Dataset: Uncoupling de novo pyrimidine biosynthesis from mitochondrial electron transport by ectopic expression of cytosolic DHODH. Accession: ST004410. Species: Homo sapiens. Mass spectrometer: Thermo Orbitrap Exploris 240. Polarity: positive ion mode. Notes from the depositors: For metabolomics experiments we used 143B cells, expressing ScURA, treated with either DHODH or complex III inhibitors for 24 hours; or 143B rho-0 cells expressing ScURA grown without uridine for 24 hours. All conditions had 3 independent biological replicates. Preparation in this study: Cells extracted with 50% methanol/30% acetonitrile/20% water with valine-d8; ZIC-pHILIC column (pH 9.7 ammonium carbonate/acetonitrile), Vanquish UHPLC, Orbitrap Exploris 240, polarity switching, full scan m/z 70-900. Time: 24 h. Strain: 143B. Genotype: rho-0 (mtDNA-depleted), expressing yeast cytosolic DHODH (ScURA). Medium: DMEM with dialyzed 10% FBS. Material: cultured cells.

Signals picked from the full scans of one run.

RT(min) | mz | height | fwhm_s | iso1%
0.36 | 100.076 | 5.8e6 | 5 | 5
0.39 | 100.076 | 4.1e6 | 6 | 8
0.64 | 104.071 | 2.0e6 | 5 | -
0.72 | 171.113 | 1.8e6 | 7 | -
0.74 | 234.077 | 1.3e6 | 13 | -
0.75 | 212.095 | 3.9e6 | 14 | -
0.83 | 104.071 | 2.0e6 | 9 | -
0.86 | 212.095 | 4.0e6 | 9 | -
0.91 | 100.076 | 2.8e6 | 10 | -
0.93 | 104.071 | 2.0e6 | 8 | -
0.99 | 234.077 | 1.3e6 | 16 | -
1.00 | 104.071 | 2.1e6 | 4 | -
1.04 | 212.095 | 7.1e6 | 12 | -
1.05 | 766.560 | 1.3e6 | 4 | 37
1.07 | 725.532 | 1.6e6 | 17 | -
1.07 | 838.560 | 1.5e6 | 6 | 59
1.07 | 674.463 | 1.4e6 | 10 | 50
1.08 | 766.539 | 3.0e6 | 14 | 51
1.08 | 84.286 | 2.5e6 | 3 | -
1.08 | 769.559 | 1.6e6 | 19 | 56
1.08 | 748.529 | 1.4e6 | 17 | 54
1.08 | 716.524 | 1.3e6 | 11 | -
1.10 | 760.585 | 1.1e8 | 17 | 46
1.10 | 732.554 | 7.9e7 | 15 | 41
1.10 | 786.601 | 5.9e7 | 16 | 48
1.10 | 758.570 | 5.0e7 | 14 | 48
1.10 | 808.586 | 2.1e7 | 13 | 52
1.10 | 782.570 | 1.7e7 | 13 | 49
1.10 | 784.586 | 1.7e7 | 14 | 49
1.10 | 746.571 | 1.3e7 | 14 | 38
1.10 | 810.601 | 1.2e7 | 14 | 46
1.10 | 806.570 | 9.8e6 | 13 | 54
1.10 | 768.590 | 9.4e6 | 14 | 45
1.10 | 744.590 | 7.4e6 | 16 | 44
1.10 | 680.481 | 7.4e6 | 11 | 40
1.10 | 772.586 | 6.6e6 | 15 | -
1.10 | 832.585 | 6.5e6 | 13 | 53
1.10 | 834.601 | 6.1e6 | 14 | 52
1.10 | 84.510 | 5.8e6 | 16 | 3
1.10 | 719.578 | 5.3e6 | 14 | 19
1.10 | 663.454 | 4.9e6 | 10 | 46
1.10 | 756.554 | 4.8e6 | 13 | 40
1.10 | 792.590 | 4.4e6 | 14 | 54
1.10 | 678.507 | 4.1e6 | 17 | 45
1.10 | 81.395 | 4.1e6 | 14 | -
1.10 | 744.555 | 3.7e6 | 16 | 47
1.10 | 692.559 | 3.6e6 | 17 | 42
1.10 | 780.554 | 3.3e6 | 14 | 55
1.10 | 87.400 | 2.9e6 | 15 | -
1.10 | 820.622 | 1.8e6 | 14 | 42
1.10 | 775.605 | 1.6e6 | 17 | -
1.10 | 792.555 | 1.4e6 | 15 | 51
1.10 | 664.528 | 1.4e6 | 16 | 52
1.10 | 754.538 | 1.3e6 | 15 | 63
1.10 | 78.504 | 1.2e6 | 6 | -
1.11 | 391.284 | 4.0e7 | 14 | 24
1.11 | 706.539 | 2.6e7 | 15 | 43
1.11 | 730.538 | 8.3e6 | 13 | 43
1.11 | 836.617 | 4.3e6 | 14 | 57
1.11 | 718.540 | 3.5e6 | 14 | 41
1.11 | 610.184 | 3.1e6 | 10 | 57
1.11 | 770.607 | 2.9e6 | 16 | 48
1.11 | 84.621 | 2.5e6 | 8 | -
1.11 | 750.544 | 1.9e6 | 18 | -
1.11 | 690.544 | 1.8e6 | 13 | 42
1.11 | 818.606 | 1.6e6 | 14 | 59
1.11 | 800.617 | 1.6e6 | 16 | 46
1.11 | 81.507 | 1.5e6 | 14 | -
1.11 | 692.523 | 1.4e6 | 13 | 45
1.11 | 149.023 | 1.4e6 | 23 | -
1.11 | 742.575 | 1.3e6 | 16 | 56
1.11 | 804.554 | 1.3e6 | 9 | 54
1.13 | 704.523 | 8.0e6 | 14 | 45
1.13 | 703.575 | 7.3e6 | 20 | 47
1.13 | 772.621 | 3.3e6 | 15 | 53
1.13 | 768.556 | 2.9e6 | 21 | -
1.13 | 716.559 | 2.5e6 | 15 | -
1.13 | 84.286 | 2.3e6 | 11 | -
1.14 | 746.606 | 1.5e7 | 19 | 45
1.14 | 718.575 | 1.1e7 | 16 | -
1.14 | 794.606 | 6.3e6 | 14 | 52
1.14 | 773.589 | 3.2e6 | 13 | -
1.14 | 774.602 | 3.1e6 | 17 | -
1.14 | 724.528 | 3.0e6 | 19 | -
1.14 | 701.559 | 2.9e6 | 19 | 45
1.14 | 796.622 | 2.8e6 | 17 | 57
1.14 | 766.575 | 2.6e6 | 16 | 55
1.14 | 720.554 | 2.5e6 | 15 | 38
1.14 | 675.544 | 1.6e6 | 21 | 49
1.16 | 100.076 | 2.4e6 | 5 | -
1.16 | 87.512 | 1.2e6 | 15 | -
1.18 | 814.633 | 2.7e6 | 17 | 47
1.18 | 789.621 | 2.4e6 | 21 | -
1.22 | 84.621 | 1.9e6 | 10 | -
1.24 | 470.348 | 1.6e6 | 14 | 26
1.32 | 524.335 | 1.6e6 | 21 | -
1.32 | 311.185 | 1.6e6 | 9 | 19
1.32 | 279.159 | 1.4e6 | 26 | -
1.33 | 294.206 | 3.9e6 | 19 | -
1.33 | 414.285 | 2.8e6 | 20 | 25
1.35 | 221.117 | 1.6e6 | 19 | 15
1.36 | 296.258 | 5.2e6 | 19 | 22
1.36 | 298.274 | 3.8e6 | 19 | 22
1.36 | 522.356 | 3.5e6 | 20 | 30
1.36 | 404.207 | 1.4e6 | 17 | 25
1.38 | 280.264 | 4.6e6 | 18 | 19
1.38 | 294.243 | 1.3e6 | 18 | -
1.39 | 496.340 | 5.3e6 | 16 | -
1.39 | 160.043 | 2.7e6 | 8 | 7
1.39 | 524.371 | 1.6e6 | 20 | 31
1.39 | 176.071 | 1.5e6 | 7 | -
1.41 | 335.106 | 7.8e6 | 8 | 19
1.41 | 158.154 | 2.2e6 | 11 | 11
1.41 | 207.159 | 2.1e6 | 9 | 11
1.41 | 387.180 | 1.3e6 | 17 | 26
1.43 | 226.180 | 1.2e7 | 5 | 14
1.43 | 192.138 | 4.1e6 | 11 | 12
1.43 | 341.196 | 1.8e6 | 19 | -
1.43 | 482.361 | 1.4e6 | 17 | 27
1.44 | 244.191 | 9.6e6 | 7 | 15
1.44 | 100.076 | 2.9e6 | 55 | -
1.44 | 282.279 | 2.1e6 | 20 | 18
1.44 | 497.343 | 1.4e6 | 16 | -
1.50 | 212.164 | 5.4e6 | 6 | 12
1.50 | 230.175 | 3.6e6 | 6 | 12
1.50 | 347.254 | 1.3e6 | 6 | 15
1.52 | 172.133 | 3.0e6 | 6 | 11
1.52 | 182.154 | 2.8e6 | 8 | 11
1.52 | 300.202 | 2.6e6 | 6 | 12
1.52 | 343.296 | 1.8e6 | 8 | 24
1.52 | 300.290 | 1.5e6 | 32 | -
1.52 | 231.170 | 1.4e6 | 4 | -
1.53 | 239.149 | 6.2e6 | 4 | 10
1.53 | 198.149 | 3.5e6 | 4 | -
1.53 | 256.175 | 1.8e6 | 4 | -
1.53 | 216.159 | 1.7e6 | 4 | -
1.53 | 311.185 | 1.2e6 | 4 | -
1.55 | 239.139 | 5.0e6 | 5 | 14
1.55 | 190.107 | 4.7e6 | 4 | -
1.55 | 195.123 | 4.1e6 | 4 | 8
1.55 | 170.118 | 3.1e6 | 4 | -
1.55 | 188.128 | 2.0e6 | 4 | -
1.55 | 184.133 | 1.2e6 | 4 | -
1.56 | 171.113 | 6.2e6 | 5 | -
1.58 | 220.118 | 7.9e6 | 4 | -
1.58 | 104.071 | 6.4e6 | 5 | -
1.58 | 114.091 | 5.9e6 | 3 | -
1.60 | 212.095 | 2.1e7 | 23 | 8
1.60 | 190.107 | 5.3e6 | 6 | 8
1.60 | 194.085 | 4.2e6 | 14 | 8
1.61 | 151.097 | 1.4e6 | 17 | 7
1.63 | 305.125 | 1.3e6 | 10 | 20
1.66 | 220.118 | 3.7e7 | 8 | 10
1.66 | 104.071 | 6.5e6 | 12 | 5
1.66 | 206.139 | 2.5e6 | 12 | 9
1.66 | 242.100 | 2.3e6 | 9 | 12
1.69 | 114.091 | 1.6e7 | 9 | 7
1.77 | 104.071 | 5.2e6 | 4 | -
1.78 | 194.085 | 3.1e6 | 6 | -
1.78 | 234.077 | 2.4e6 | 33 | 8
1.98 | 171.113 | 1.8e6 | 9 | -
2.00 | 194.085 | 1.3e6 | 13 | -
2.01 | 220.118 | 5.3e6 | 7 | 10
2.11 | 100.076 | 2.5e6 | 6 | -
2.17 | 100.076 | 2.7e6 | 5 | -
2.20 | 100.076 | 2.6e6 | 5 | -
2.41 | 85.076 | 1.7e6 | 6 | 4
2.45 | 100.076 | 3.5e6 | 7 | -
2.51 | 100.076 | 3.7e6 | 8 | 6
2.53 | 332.331 | 1.5e7 | 8 | 24
2.53 | 239.139 | 8.4e6 | 4 | 11
2.53 | 206.139 | 7.0e6 | 4 | 9
2.53 | 326.378 | 6.2e6 | 6 | 23
2.53 | 306.181 | 3.7e6 | 4 | 17
2.53 | 226.180 | 2.5e6 | 4 | 13
2.53 | 360.363 | 1.8e6 | 5 | 23
2.54 | 298.097 | 1.9e7 | 4 | 12
2.54 | 118.086 | 5.9e6 | 4 | 5
2.54 | 170.118 | 5.2e6 | 4 | -
2.54 | 123.055 | 3.6e6 | 4 | -
2.54 | 215.139 | 3.4e6 | 4 | -
2.54 | 229.155 | 2.9e6 | 3 | -
2.54 | 188.128 | 2.7e6 | 4 | -
2.54 | 219.134 | 2.7e6 | 4 | 9
2.54 | 167.093 | 2.6e6 | 4 | -
2.54 | 139.050 | 2.1e6 | 3 | -
2.54 | 354.145 | 2.0e6 | 4 | -
2.54 | 189.123 | 1.6e6 | 4 | -
2.54 | 456.126 | 1.5e6 | 4 | -
2.54 | 171.113 | 1.4e6 | 4 | -
2.54 | 204.123 | 1.4e6 | 4 | -
2.54 | 209.102 | 1.4e6 | 3 | -
2.54 | 140.082 | 1.3e6 | 5 | -
2.54 | 174.113 | 1.3e6 | 5 | -
2.56 | 168.066 | 3.8e6 | 5 | 9
2.56 | 104.071 | 2.8e6 | 4 | -
2.59 | 142.086 | 2.3e6 | 7 | 7
2.59 | 160.097 | 1.8e6 | 5 | 8
2.62 | 171.113 | 1.7e6 | 9 | -
2.67 | 242.100 | 5.9e6 | 6 | -
2.70 | 221.121 | 7.4e6 | 6 | -
2.70 | 104.071 | 3.0e6 | 6 | -
2.72 | 304.300 | 1.8e7 | 34 | 23
2.72 | 100.076 | 3.1e6 | 10 | -
2.72 | 232.154 | 3.0e6 | 10 | 13
2.79 | 100.076 | 3.0e6 | 6 | -
2.79 | 104.071 | 2.9e6 | 16 | -
2.79 | 171.113 | 1.8e6 | 20 | -
2.79 | 184.097 | 1.2e6 | 11 | 11
2.81 | 220.118 | 1.5e8 | 12 | 10
2.81 | 242.100 | 1.8e7 | 13 | 10
2.81 | 461.211 | 2.9e6 | 10 | 20
2.83 | 202.107 | 3.0e6 | 13 | 9
2.84 | 220.111 | 1.2e6 | 9 | -
2.89 | 305.124 | 8.0e6 | 16 | 15
2.97 | 100.076 | 3.1e6 | 11 | -
3.06 | 104.071 | 2.8e6 | 8 | -
3.14 | 307.186 | 2.2e6 | 18 | 14
3.26 | 104.071 | 2.7e6 | 10 | -
3.34 | 171.113 | 1.9e6 | 20 | -
3.39 | 104.071 | 2.9e6 | 23 | -
3.42 | 120.081 | 2.5e6 | 7 | -
3.42 | 167.090 | 1.7e6 | 7 | -
3.50 | 166.086 | 6.5e7 | 5 | 10
3.50 | 171.113 | 1.9e6 | 8 | -
3.56 | 100.076 | 3.0e6 | 6 | -
3.57 | 212.095 | 1.4e7 | 85 | -
3.59 | 166.086 | 1.2e8 | 12 | 10
3.59 | 120.081 | 1.8e7 | 7 | 9
3.60 | 194.085 | 2.5e6 | 21 | -
3.65 | 171.113 | 2.0e6 | 8 | -
3.70 | 120.081 | 9.5e6 | 11 | 11
3.71 | 241.080 | 2.5e6 | 14 | -
3.74 | 100.076 | 2.9e6 | 10 | -
3.74 | 228.098 | 1.4e6 | 20 | 11
3.76 | 132.102 | 5.2e6 | 7 | -
3.76 | 167.090 | 4.5e6 | 7 | -
3.78 | 194.085 | 1.5e6 | 9 | -
3.85 | 241.079 | 4.8e6 | 8 | -
3.85 | 130.050 | 1.5e6 | 8 | -
3.87 | 86.096 | 2.3e6 | 7 | -
3.87 | 88.076 | 1.3e6 | 7 | 4
3.90 | 104.071 | 3.3e6 | 4 | -
3.90 | 100.076 | 2.9e6 | 8 | -
3.92 | 132.102 | 2.0e7 | 7 | -
3.93 | 86.096 | 4.0e6 | 4 | -
3.95 | 104.071 | 3.6e6 | 18 | -
4.01 | 241.079 | 8.4e6 | 9 | -
4.01 | 86.096 | 6.7e6 | 3 | -
4.01 | 130.050 | 2.2e6 | 11 | 5
4.02 | 132.102 | 5.1e7 | 7 | -
4.06 | 86.096 | 1.1e7 | 6 | -
4.06 | 184.060 | 1.3e6 | 12 | -
4.07 | 219.097 | 1.7e7 | 22 | 10
4.07 | 241.079 | 9.1e6 | 12 | 9
4.07 | 171.113 | 2.0e6 | 12 | -
4.10 | 86.096 | 1.3e7 | 5 | 6
4.13 | 171.113 | 2.2e6 | 8 | -
4.15 | 132.102 | 9.1e7 | 11 | 0
4.15 | 86.096 | 1.6e7 | 8 | -
4.15 | 133.105 | 6.0e6 | 40 | 3
4.15 | 100.076 | 3.0e6 | 13 | -
4.15 | 194.085 | 2.2e6 | 16 | -
4.18 | 85.076 | 2.1e6 | 5 | -
4.20 | 104.071 | 2.7e6 | 7 | -
4.20 | 204.123 | 1.5e6 | 20 | 11
4.23 | 194.085 | 2.2e6 | 16 | -
4.26 | 86.096 | 1.3e7 | 6 | -
4.26 | 162.076 | 1.7e6 | 10 | 7
4.34 | 171.113 | 2.0e6 | 9 | -
4.43 | 132.102 | 7.9e7 | 15 | -
4.44 | 127.073 | 2.1e6 | 14 | 3
4.46 | 100.076 | 3.0e6 | 7 | -
4.47 | 86.096 | 1.6e7 | 8 | -
4.47 | 171.113 | 2.1e6 | 7 | -
4.49 | 85.076 | 3.3e6 | 5 | -
4.51 | 194.085 | 2.1e6 | 7 | -
4.52 | 132.102 | 8.6e7 | 7 | -
4.52 | 86.096 | 1.9e7 | 8 | 0
4.57 | 132.102 | 8.6e7 | 9 | -
4.58 | 171.113 | 2.3e6 | 9 | -
4.61 | 194.085 | 2.3e6 | 7 | -
4.63 | 86.096 | 1.6e7 | 8 | -
4.65 | 85.076 | 1.6e6 | 5 | -
4.68 | 171.113 | 2.2e6 | 6 | -
4.74 | 100.076 | 2.9e6 | 13 | -
4.74 | 194.084 | 2.2e6 | 6 | -
4.75 | 150.058 | 2.6e7 | 7 | 5
4.75 | 104.053 | 1.3e6 | 6 | -
4.80 | 133.032 | 3.2e6 | 9 | 6
4.82 | 150.058 | 3.2e7 | 8 | 6
4.82 | 171.113 | 2.1e6 | 9 | -
4.82 | 104.053 | 1.7e6 | 11 | 5
4.83 | 104.071 | 2.9e6 | 7 | -
4.83 | 194.085 | 2.2e6 | 11 | -
4.86 | 100.076 | 3.0e6 | 13 | -
4.94 | 171.113 | 2.0e6 | 6 | -
4.97 | 104.071 | 3.2e6 | 8 | -
5.00 | 132.102 | 4.8e6 | 7 | -
5.05 | 100.076 | 2.9e6 | 9 | -
5.11 | 188.071 | 1.6e7 | 4 | 12
5.13 | 205.097 | 1.6e7 | 9 | 12
5.13 | 234.077 | 2.9e6 | 168 | -
5.17 | 173.092 | 1.5e6 | 9 | -
5.20 | 104.071 | 3.7e6 | 15 | -
5.23 | 171.113 | 2.3e6 | 20 | -
5.23 | 173.092 | 1.7e6 | 8 | 8
5.25 | 100.076 | 2.7e6 | 8 | -
5.30 | 118.086 | 2.9e6 | 5 | -
5.33 | 104.071 | 3.7e6 | 8 | -
5.38 | 72.081 | 2.3e6 | 4 | -
5.39 | 118.086 | 1.1e7 | 6 | -
5.41 | 126.137 | 3.6e6 | 6 | -
5.42 | 193.118 | 4.2e6 | 5 | -
5.48 | 212.095 | 1.7e7 | 44 | -
5.48 | 126.136 | 1.3e7 | 5 | 5
5.48 | 72.081 | 1.0e7 | 5 | -
5.48 | 193.118 | 5.9e6 | 4 | -
5.50 | 80.131 | 3.9e6 | 5 | -
5.52 | 118.086 | 5.5e7 | 6 | 7
5.52 | 72.081 | 1.3e7 | 5 | -
5.52 | 171.113 | 2.6e6 | 12 | -
5.53 | 193.118 | 6.7e6 | 6 | 8
5.56 | 80.131 | 6.4e6 | 6 | -
5.58 | 118.086 | 7.3e7 | 5 | 5
5.58 | 126.136 | 4.0e7 | 6 | -
5.58 | 72.081 | 1.8e7 | 12 | 4
5.61 | 212.095 | 2.0e7 | 11 | 0
5.61 | 80.131 | 8.0e6 | 5 | -
5.61 | 104.071 | 4.0e6 | 18 | -
5.61 | 194.085 | 3.0e6 | 21 | 8
5.61 | 171.113 | 3.0e6 | 9 | -
5.61 | 100.076 | 2.8e6 | 9 | -
5.62 | 118.086 | 6.6e7 | 7 | 6
5.62 | 80.131 | 9.5e6 | 6 | 4
5.64 | 126.136 | 4.1e7 | 7 | 6
5.64 | 116.071 | 4.1e6 | 5 | -
5.66 | 118.086 | 5.6e7 | 4 | -
5.73 | 80.131 | 8.9e6 | 13 | -
5.75 | 116.071 | 2.3e7 | 4 | -
5.75 | 100.076 | 2.8e6 | 10 | -
5.75 | 190.107 | 1.4e6 | 22 | 10
5.83 | 70.065 | 5.4e6 | 6 | -
5.86 | 116.071 | 1.2e8 | 8 | -
5.87 | 116.071 | 1.3e8 | 7 | -
5.89 | 100.076 | 2.6e6 | 6 | -
5.89 | 171.113 | 2.5e6 | 5 | -
5.93 | 70.065 | 7.1e6 | 10 | 4
5.95 | 171.113 | 2.4e6 | 14 | -
5.97 | 116.071 | 1.2e8 | 7 | 6
5.98 | 327.159 | 2.5e6 | 11 | 13
5.98 | 90.091 | 2.3e6 | 13 | 4
6.03 | 100.076 | 2.7e6 | 8 | -
6.04 | 190.107 | 1.3e6 | 17 | -
6.07 | 165.055 | 1.6e6 | 4 | -
6.09 | 122.081 | 1.6e6 | 3 | -
6.12 | 245.186 | 4.2e6 | 17 | 13
6.12 | 100.076 | 2.8e6 | 3 | -
6.14 | 183.084 | 2.5e6 | 3 | -
6.15 | 116.071 | 1.6e7 | 7 | -
6.17 | 212.095 | 3.1e7 | 17 | -
6.18 | 122.081 | 3.3e7 | 4 | -
6.20 | 165.055 | 7.0e6 | 7 | -
6.20 | 104.071 | 5.5e6 | 16 | -
6.20 | 100.076 | 2.7e6 | 6 | -
6.23 | 122.081 | 7.1e7 | 5 | -
6.23 | 182.081 | 4.3e7 | 8 | -
6.24 | 100.076 | 2.7e6 | 7 | -
6.24 | 162.112 | 2.1e6 | 7 | 11
6.26 | 122.081 | 9.8e7 | 6 | -
6.28 | 333.169 | 3.4e6 | 10 | 10
6.31 | 122.081 | 1.1e8 | 7 | 0
6.31 | 104.071 | 7.0e6 | 8 | 4
6.31 | 162.112 | 2.5e6 | 7 | 9
6.34 | 123.084 | 4.6e6 | 11 | 15
6.34 | 122.083 | 2.0e6 | 4 | 14
6.34 | 237.108 | 1.3e6 | 7 | 10
6.35 | 182.081 | 4.8e7 | 11 | 10
6.35 | 165.055 | 8.7e6 | 10 | 10
6.35 | 136.076 | 2.4e6 | 15 | 8
6.37 | 212.095 | 3.5e7 | 24 | 8
6.38 | 171.113 | 2.4e6 | 8 | -
6.38 | 177.043 | 2.2e6 | 10 | -
6.42 | 183.084 | 4.0e6 | 6 | -
6.42 | 116.071 | 2.3e6 | 5 | -
6.45 | 177.043 | 2.6e6 | 4 | -
6.46 | 166.053 | 2.6e6 | 7 | 6
6.51 | 713.067 | 8.6e6 | 19 | 7
6.51 | 711.070 | 7.4e6 | 18 | 8
6.51 | 709.073 | 3.7e6 | 18 | -
6.51 | 285.047 | 2.0e6 | 15 | -
6.52 | 717.061 | 3.9e6 | 18 | 6
6.52 | 338.050 | 3.6e6 | 19 | -
6.52 | 177.043 | 3.0e6 | 7 | -
6.52 | 179.040 | 2.9e6 | 17 | -
6.52 | 340.047 | 2.9e6 | 19 | -
6.52 | 194.102 | 2.1e6 | 13 | -
6.52 | 336.053 | 1.9e6 | 19 | -
6.52 | 283.050 | 1.4e6 | 16 | -
6.52 | 287.044 | 1.3e6 | 15 | -
